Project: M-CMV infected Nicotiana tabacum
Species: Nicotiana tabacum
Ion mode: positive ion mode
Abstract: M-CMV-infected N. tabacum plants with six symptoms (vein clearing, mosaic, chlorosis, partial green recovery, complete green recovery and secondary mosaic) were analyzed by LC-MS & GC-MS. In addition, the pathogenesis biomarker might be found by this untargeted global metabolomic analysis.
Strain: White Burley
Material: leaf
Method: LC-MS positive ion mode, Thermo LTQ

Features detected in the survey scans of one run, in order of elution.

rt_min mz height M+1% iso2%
6.07 872.8 2.3e4 71 -
6.07 916.7 2.3e4 - -
6.07 371.5 2.3e4 - -
6.07 893.8 1.6e4 - -
6.07 607.7 1.5e4 - -
6.07 730.6 1.5e4 - -
6.07 848.0 1.4e4 84 -
6.07 820.0 1.4e4 - -
6.07 977.8 1.2e4 - -
6.07 971.0 1.2e4 - -
6.07 820.8 1.2e4 - -
6.07 993.7 1.1e4 - -
6.07 899.6 1.1e4 - -
6.07 790.8 9.8e3 - -
6.07 948.2 9.1e3 - -
6.07 158.3 8.7e3 - -
6.08 711.8 4.6e4 61 -
6.08 861.6 4.4e4 - -
6.08 904.7 4.3e4 - -
6.08 860.6 3.0e4 - -
6.08 927.9 2.8e4 - -
6.08 864.7 2.7e4 - -
6.08 965.2 2.7e4 - -
6.08 925.8 2.4e4 - -
6.08 828.9 2.1e4 - -
6.08 883.2 1.9e4 - -
6.08 593.5 1.8e4 - -
6.08 918.9 1.8e4 - -
6.08 902.0 1.8e4 - -
6.08 978.7 1.5e4 - -
6.08 981.8 1.5e4 - -
6.08 836.1 1.5e4 - -
6.08 989.8 1.5e4 - -
6.08 869.0 1.4e4 44 -
6.08 968.9 1.4e4 - -
6.08 374.4 1.4e4 - -
6.08 900.0 1.3e4 - -
6.08 950.1 1.2e4 - -
6.08 972.7 1.2e4 - -
6.08 993.0 1.1e4 - -
6.08 617.7 1.1e4 - -
6.08 427.7 1.0e4 - -
6.08 461.9 9.7e3 - -
6.08 784.6 9.5e3 - -
6.08 618.9 9.5e3 - -
6.08 232.1 9.0e3 - -
6.09 936.0 4.8e4 65 -
6.09 862.1 3.8e4 - -
6.09 860.0 3.7e4 - -
6.09 958.7 3.4e4 85 -
6.09 684.3 3.0e4 58 -
6.09 943.0 2.5e4 - -
6.09 924.9 2.0e4 - -
6.09 627.8 2.0e4 - -
6.09 964.8 1.7e4 - -
6.09 723.9 1.6e4 - -
6.09 867.9 1.3e4 - -
6.09 654.6 1.2e4 - -
6.09 971.7 1.1e4 - -
6.09 760.4 9.8e3 - -
6.09 747.9 9.3e3 - -
6.09 811.7 9.2e3 - -
6.09 999.7 8.7e3 - -
6.10 705.6 5.1e4 - -
6.10 863.0 4.2e4 - -
6.10 721.9 3.0e4 46 -
6.10 785.8 2.3e4 66 -
6.10 892.7 2.2e4 - -
6.10 679.6 2.2e4 - -
6.10 884.2 2.0e4 - -
6.10 874.9 1.9e4 - -
6.10 952.0 1.5e4 - -
6.10 834.2 1.4e4 - -
6.10 974.6 1.3e4 82 -
6.10 402.6 1.1e4 - -
6.10 272.3 1.0e4 - -
6.10 644.9 9.7e3 - -
6.10 731.5 9.7e3 - -
6.10 244.3 9.6e3 - -
6.10 928.7 5.1e4 64 -
6.10 628.2 4.1e4 - -
6.10 953.8 3.5e4 - -
6.10 303.5 2.4e4 - -
6.10 736.1 2.3e4 - -
6.10 882.6 2.1e4 - -
6.10 938.7 2.1e4 - -
6.10 979.6 2.1e4 - -
6.10 876.0 2.0e4 - -
6.10 653.8 1.7e4 - -
6.10 835.2 1.5e4 - -
6.10 821.8 1.5e4 - -
6.10 376.5 1.4e4 - -
6.10 921.8 1.4e4 - -
6.10 994.3 1.3e4 - -
6.10 920.7 1.2e4 - -
6.10 858.9 1.2e4 - -
6.10 635.9 1.2e4 - -
6.10 717.6 9.7e3 - -
6.10 995.8 8.6e3 - -
6.11 905.7 4.6e4 90 -
